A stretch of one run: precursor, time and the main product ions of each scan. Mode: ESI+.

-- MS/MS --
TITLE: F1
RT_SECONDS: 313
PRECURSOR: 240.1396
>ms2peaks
85.0999 : 23
89.0574 : 10
97.0989 : 17
107.0885 : 18
110.0074 : 20
123.0415 : 17
125.0876 : 13
128.0148 : 72
130.0281 : 11
155.1326 : 22
167.1049 : 8
169.1203 : 10
190.1303 : 29
195.1382 : 16
209.1629 : 20
214.9475 : 3
221.0803 : 16
221.1543 : 16
223.1700 : 13
240.1429 : 100

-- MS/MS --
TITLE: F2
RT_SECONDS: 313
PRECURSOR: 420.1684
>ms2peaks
89.0574 : 52
148.0852 : 55
173.1139 : 54
175.1466 : 53
239.1337 : 80
254.8266 : 70
257.1416 : 73
261.1528 : 63
269.0463 : 64
275.1466 : 53
284.8029 : 53
301.1701 : 54
316.1802 : 53
348.9065 : 62
359.2386 : 56
365.0674 : 63
369.2164 : 54
376.1552 : 64
379.0984 : 58
379.1468 : 100
385.2925 : 51
387.1465 : 58
403.2244 : 51
411.8504 : 63
415.1465 : 51
418.2512 : 58
418.2893 : 51
420.1686 : 64

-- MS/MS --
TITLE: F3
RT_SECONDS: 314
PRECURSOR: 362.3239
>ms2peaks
95.0826 : 5
102.0919 : 3
116.1085 : 3
120.1002 : 8
121.0977 : 3
133.0640 : 3
151.1134 : 3
155.1053 : 3
160.9534 : 3
161.0859 : 4
183.1727 : 15
189.1300 : 3
243.2320 : 3
257.1476 : 3
276.1505 : 3
277.1468 : 3
293.0810 : 3
294.1689 : 3
295.0776 : 3
305.0996 : 3
316.2545 : 4
319.3134 : 3
323.1258 : 5
323.1858 : 5
341.1374 : 3
357.3099 : 3
359.1368 : 4
362.3267 : 100

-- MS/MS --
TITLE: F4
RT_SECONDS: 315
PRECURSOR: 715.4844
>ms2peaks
126.0486 : 4
268.2619 : 32
269.2646 : 6
290.2464 : 13
291.2464 : 2
335.3046 : 14
336.3007 : 4
367.1492 : 4
369.1520 : 4
371.3249 : 13
371.3625 : 3
372.3333 : 4
393.3100 : 100
394.3113 : 28
395.3118 : 3
713.3755 : 5

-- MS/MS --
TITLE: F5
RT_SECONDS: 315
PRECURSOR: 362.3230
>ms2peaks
81.0673 : 7
85.0994 : 9
97.1028 : 9
99.1116 : 9
102.0898 : 7
109.0999 : 12
120.1036 : 17
121.0998 : 9
160.9570 : 13
161.1262 : 6
163.0188 : 7
165.1629 : 6
178.9745 : 9
178.9945 : 7
183.1755 : 39
184.1706 : 7
201.1613 : 8
209.1138 : 7
211.0957 : 14
239.1324 : 12
249.1147 : 7
254.1534 : 7
275.1571 : 13
290.0393 : 7
318.1115 : 6
323.1908 : 13
343.1679 : 7
362.3252 : 100

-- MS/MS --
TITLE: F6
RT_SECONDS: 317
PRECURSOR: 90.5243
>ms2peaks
79.0187 : 53
79.0657 : 10
88.0204 : 100
88.0366 : 19

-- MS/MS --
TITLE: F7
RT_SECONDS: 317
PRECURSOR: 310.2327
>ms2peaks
86.9921 : 3
91.0560 : 25
99.0759 : 18
121.1031 : 29
125.9684 : 28
141.9879 : 10
142.0970 : 19
143.0761 : 16
143.1356 : 13
147.0383 : 19
175.1123 : 26
183.1724 : 30
190.0698 : 23
207.0955 : 31
223.1386 : 20
268.1850 : 23
270.0558 : 20
271.2673 : 21
273.1060 : 24
275.1985 : 21
277.7002 : 12
291.1995 : 31
293.2178 : 25
293.2443 : 14
294.2813 : 15
308.1508 : 31
308.2151 : 19
310.2307 : 100

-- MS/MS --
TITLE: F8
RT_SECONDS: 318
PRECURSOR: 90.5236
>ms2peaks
76.9929 : 5
79.0181 : 100
87.9993 : 46
88.0203 : 83

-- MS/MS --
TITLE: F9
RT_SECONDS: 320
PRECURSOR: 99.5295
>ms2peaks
87.0014 : 100

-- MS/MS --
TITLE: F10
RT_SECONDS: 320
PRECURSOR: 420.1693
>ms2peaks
107.0883 : 20
117.0689 : 24
135.1172 : 21
161.1245 : 21
174.1285 : 22
190.9872 : 22
196.9779 : 21
201.0369 : 24
218.1895 : 20
233.1451 : 22
237.9958 : 24
243.1602 : 22
256.9912 : 25
257.1354 : 24
273.1354 : 27
275.1609 : 29
316.1372 : 20
318.3456 : 20
321.1463 : 41
348.3189 : 21
350.1488 : 21
361.1334 : 35
367.7069 : 27
379.1461 : 100
386.1167 : 23
404.2076 : 26
415.1317 : 27
418.2805 : 22

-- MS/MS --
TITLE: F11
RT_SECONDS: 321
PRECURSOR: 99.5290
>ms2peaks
79.0168 : 56
88.0222 : 100
93.0067 : 58
97.0066 : 15

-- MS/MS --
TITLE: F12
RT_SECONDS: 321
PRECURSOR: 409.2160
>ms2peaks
114.9787 : 7
144.1086 : 7
157.0868 : 9
166.9791 : 8
178.9730 : 7
183.1705 : 7
191.0659 : 7
191.1715 : 7
206.1283 : 7
215.0814 : 8
255.1726 : 8
316.3176 : 8
324.2065 : 7
345.2353 : 7
366.1875 : 7
367.1517 : 100
368.1531 : 12
368.1907 : 9
369.1512 : 14
370.2021 : 7
376.3167 : 9
385.1596 : 9
389.2516 : 8
403.1678 : 11
407.2005 : 15
407.2323 : 12
407.2845 : 11
409.2220 : 88

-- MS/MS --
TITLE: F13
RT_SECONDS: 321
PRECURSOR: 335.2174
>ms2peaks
170.9991 : 23
175.1121 : 12
186.1608 : 17
191.1082 : 15
201.0228 : 17
203.0057 : 14
204.1046 : 24
214.0815 : 23
238.1002 : 13
240.9154 : 14
247.0706 : 21
253.2117 : 19
263.0857 : 14
263.1244 : 22
264.0906 : 18
275.2247 : 16
279.1678 : 25
291.1246 : 17
295.1899 : 15
301.1006 : 15
311.1076 : 18
313.1646 : 21
317.2067 : 17
318.2106 : 15
319.2837 : 15
327.1697 : 13
333.2003 : 24
335.2171 : 100

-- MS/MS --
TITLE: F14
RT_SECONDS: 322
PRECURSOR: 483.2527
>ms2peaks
137.0931 : 15
149.0991 : 16
151.0593 : 15
154.0855 : 13
157.1018 : 15
160.9567 : 48
161.1412 : 19
187.0960 : 15
243.0950 : 16
257.1367 : 27
265.0844 : 15
275.1510 : 19
291.1620 : 15
297.0701 : 14
313.1329 : 15
321.1392 : 16
324.1922 : 14
337.1003 : 18
379.1427 : 66
380.1502 : 23
382.1924 : 18
385.2763 : 18
396.2564 : 14
397.1800 : 14
400.0887 : 14
403.2238 : 14
481.2653 : 23
483.2513 : 100

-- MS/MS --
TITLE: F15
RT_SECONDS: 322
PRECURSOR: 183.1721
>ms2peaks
81.0674 : 73
85.0978 : 100
96.0896 : 77
97.0676 : 60
97.9677 : 93
99.9655 : 75
109.0975 : 97
109.1038 : 90
117.9796 : 78
140.9464 : 32
142.9762 : 75
143.9608 : 98
158.9911 : 18
161.0631 : 48
161.9712 : 75
165.0889 : 92
166.1595 : 63
183.1740 : 97

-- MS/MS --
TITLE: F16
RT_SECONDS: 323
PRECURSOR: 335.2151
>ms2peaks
97.1029 : 26
111.0794 : 30
127.0654 : 22
147.1180 : 25
165.0965 : 26
193.1167 : 21
210.1485 : 29
217.8665 : 26
221.0862 : 17
251.0915 : 20
255.0809 : 23
259.1273 : 28
274.0938 : 23
290.1683 : 23
296.0869 : 25
298.2346 : 18
299.1805 : 36
301.2047 : 17
317.2178 : 18
318.2076 : 18
319.1562 : 20
319.2415 : 30
319.7182 : 32
321.0898 : 20
327.1702 : 26
333.1333 : 23
333.2031 : 29
335.2173 : 100

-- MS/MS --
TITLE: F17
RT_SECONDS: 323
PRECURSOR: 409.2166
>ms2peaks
95.0956 : 12
128.1084 : 10
129.1196 : 10
153.1583 : 11
160.9798 : 10
165.1246 : 10
166.9727 : 15
205.1156 : 10
209.0765 : 17
218.9783 : 10
245.1470 : 18
251.1325 : 11
257.1129 : 17
273.1852 : 10
276.0512 : 10
296.1588 : 10
343.2272 : 10
367.1531 : 100
368.1497 : 11
369.1638 : 19
376.1282 : 12
376.6649 : 10
382.6952 : 10
385.1642 : 18
400.2168 : 10
407.2379 : 19
407.2713 : 13
409.2206 : 28

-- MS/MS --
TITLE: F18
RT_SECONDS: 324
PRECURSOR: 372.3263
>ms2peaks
211.2080 : 3
241.1201 : 2
268.2631 : 100
269.2656 : 18
270.2729 : 2
370.2948 : 4

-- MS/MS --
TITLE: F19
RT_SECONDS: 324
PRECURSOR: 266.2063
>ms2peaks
97.1011 : 16
104.0683 : 30
153.0206 : 39
167.1103 : 46
176.1528 : 15
177.1226 : 37
179.0428 : 43
201.1617 : 35
207.1274 : 42
215.1843 : 23
225.0369 : 44
235.0887 : 23
245.1014 : 47
245.1388 : 45
257.1228 : 31
262.8573 : 23
266.2034 : 100

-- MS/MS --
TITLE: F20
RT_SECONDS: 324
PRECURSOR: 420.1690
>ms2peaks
91.0500 : 22
157.0773 : 22
160.9598 : 22
196.9889 : 21
204.1223 : 24
225.1026 : 23
226.1638 : 22
238.9770 : 21
239.1462 : 25
241.1015 : 21
257.1454 : 48
279.1587 : 27
291.0406 : 27
307.1510 : 21
309.0689 : 23
309.1774 : 21
314.1278 : 21
319.2847 : 20
329.6846 : 22
370.2809 : 27
379.1432 : 100
386.2704 : 24
388.1580 : 25
397.1138 : 21
397.1630 : 30
415.1288 : 21
415.1737 : 28
418.2940 : 24

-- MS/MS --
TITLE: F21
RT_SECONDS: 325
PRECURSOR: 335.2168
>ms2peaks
93.0666 : 12
193.1559 : 8
195.0997 : 8
205.0504 : 10
213.1427 : 8
225.1117 : 7
227.0658 : 9
227.1768 : 10
230.1170 : 11
251.2151 : 9
264.1498 : 7
276.8857 : 10
277.1341 : 11
282.1496 : 15
287.1257 : 14
289.1696 : 8
293.0611 : 14
295.2286 : 7
297.1947 : 7
299.1364 : 9
299.1605 : 11
305.1593 : 12
319.2173 : 12
333.1667 : 14
333.2042 : 33
333.2430 : 5
335.2186 : 100

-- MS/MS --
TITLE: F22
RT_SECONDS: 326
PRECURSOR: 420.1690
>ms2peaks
94.8996 : 65
128.1560 : 52
174.1003 : 47
181.1583 : 55
220.9683 : 54
239.1313 : 44
240.9966 : 46
256.0869 : 44
273.1528 : 45
276.1516 : 64
288.1451 : 53
289.2069 : 43
294.1387 : 48
307.1861 : 44
308.1216 : 43
321.1653 : 43
345.2625 : 49
350.1724 : 48
361.1346 : 76
368.6782 : 50
370.1241 : 44
370.1509 : 43
377.1062 : 45
379.1438 : 100
398.1698 : 51
413.1893 : 45
413.2581 : 68
418.2565 : 62

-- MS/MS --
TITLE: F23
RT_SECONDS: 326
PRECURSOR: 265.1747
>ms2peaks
95.0528 : 97
105.0717 : 77
121.0673 : 80
127.0768 : 65
135.0784 : 92
150.0197 : 66
157.1174 : 32
160.9599 : 37
163.1413 : 75
175.1049 : 85
181.0485 : 82
196.9779 : 57
199.1008 : 71
203.1086 : 63
209.1547 : 42
219.1290 : 54
243.0959 : 45
249.1971 : 100
263.1383 : 38

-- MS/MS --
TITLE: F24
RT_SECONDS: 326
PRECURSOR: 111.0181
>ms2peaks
79.0181 : 100
88.0033 : 60
88.0201 : 55
90.0086 : 43
97.0125 : 50
99.8821 : 15
100.0134 : 60
100.0313 : 72
100.1150 : 24
109.0169 : 88

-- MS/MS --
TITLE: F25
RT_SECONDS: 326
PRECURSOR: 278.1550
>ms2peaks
81.0685 : 21
83.0815 : 25
95.0861 : 100
96.0938 : 33
109.1088 : 52
111.0104 : 19
124.0838 : 22
125.0990 : 17
127.0073 : 19
128.0160 : 50
129.0237 : 21
141.1263 : 19
151.1478 : 22
175.1101 : 17
183.1352 : 19
187.1076 : 21
190.0730 : 22
193.1447 : 19
207.1074 : 26
210.0882 : 27
221.1044 : 21
222.0939 : 20
233.2309 : 18
236.1610 : 19
243.1703 : 25
262.0739 : 18
275.1662 : 19
278.1541 : 67

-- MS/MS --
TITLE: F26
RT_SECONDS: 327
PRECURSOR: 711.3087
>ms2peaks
121.1001 : 8
123.0837 : 7
129.8718 : 8
141.0884 : 8
165.0482 : 8
166.9715 : 12
182.0916 : 8
213.1098 : 8
216.2191 : 9
250.0932 : 7
271.1434 : 8
295.1601 : 7
327.1492 : 9
351.1338 : 8
366.2951 : 9
367.1533 : 100
368.1549 : 26
397.2580 : 8
401.2215 : 8
425.2466 : 8
628.4119 : 8
669.9368 : 8
684.2714 : 10
684.9276 : 10
708.8953 : 8
709.3666 : 18
709.4160 : 8
711.3140 : 63

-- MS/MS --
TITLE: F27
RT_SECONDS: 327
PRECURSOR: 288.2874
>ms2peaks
90.9779 : 41
97.1011 : 53
121.0695 : 62
123.1146 : 37
150.0440 : 35
151.0794 : 40
195.0969 : 32
197.1426 : 29
205.0789 : 29
205.1986 : 34
212.1646 : 46
216.0903 : 42
240.2740 : 49
240.9131 : 38
241.2747 : 41
242.9159 : 39
243.1796 : 46
251.2055 : 62
252.2349 : 42
252.2665 : 35
256.1664 : 51
267.1567 : 38
269.2101 : 24
269.2688 : 33
270.2789 : 43
271.1634 : 51
275.1233 : 56
288.2862 : 100

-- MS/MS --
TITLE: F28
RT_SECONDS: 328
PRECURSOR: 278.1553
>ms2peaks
81.0836 : 22
89.0932 : 21
95.0850 : 74
107.0516 : 20
109.0991 : 33
110.1021 : 22
121.0628 : 19
128.0134 : 100
129.0171 : 19
133.1055 : 24
149.0971 : 23
151.1527 : 23
157.0972 : 21
169.0842 : 18
179.1040 : 18
191.1390 : 20
197.0643 : 19
199.0333 : 19
211.2002 : 20
213.9714 : 19
221.1900 : 16
233.1579 : 17
236.9537 : 19
250.1151 : 27
256.1312 : 21
259.1949 : 17
275.1462 : 17
278.1586 : 63

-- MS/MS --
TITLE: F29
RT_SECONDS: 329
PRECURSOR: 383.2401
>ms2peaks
109.1186 : 16
125.1012 : 14
127.0767 : 19
148.1145 : 18
162.9998 : 26
165.0891 : 16
170.0925 : 16
179.1040 : 15
201.1447 : 15
213.0408 : 15
268.1725 : 18
282.2791 : 26
291.2018 : 41
307.1823 : 16
314.2688 : 15
335.1768 : 16
338.3375 : 15
339.3464 : 23
343.1280 : 14
352.1973 : 17
356.1825 : 16
363.2454 : 16
365.2310 : 31
366.2438 : 17
373.2317 : 20
381.1787 : 22
381.2622 : 100
383.2421 : 65

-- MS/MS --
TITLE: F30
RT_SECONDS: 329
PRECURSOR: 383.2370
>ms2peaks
94.0791 : 24
97.1068 : 23
119.0846 : 22
125.0231 : 22
135.0795 : 23
144.9942 : 26
153.0942 : 25
165.0863 : 24
174.0920 : 24
183.1725 : 24
193.1250 : 22
203.1365 : 24
227.1260 : 24
259.1657 : 27
270.2359 : 24
272.1630 : 25
282.2760 : 60
303.1663 : 21
305.1725 : 24
317.1894 : 24
345.1601 : 36
354.7037 : 22
363.1951 : 22
365.2314 : 64
367.1885 : 21
381.2256 : 32
381.2613 : 100
381.3298 : 22

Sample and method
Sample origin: Homo sapiens
Instrument: maXis
Sample: material: hand skin swab; extract: ethanol-water (1:1); time: 4 months after first collection (Time2); method: maXis Impact, ESI positive
Study: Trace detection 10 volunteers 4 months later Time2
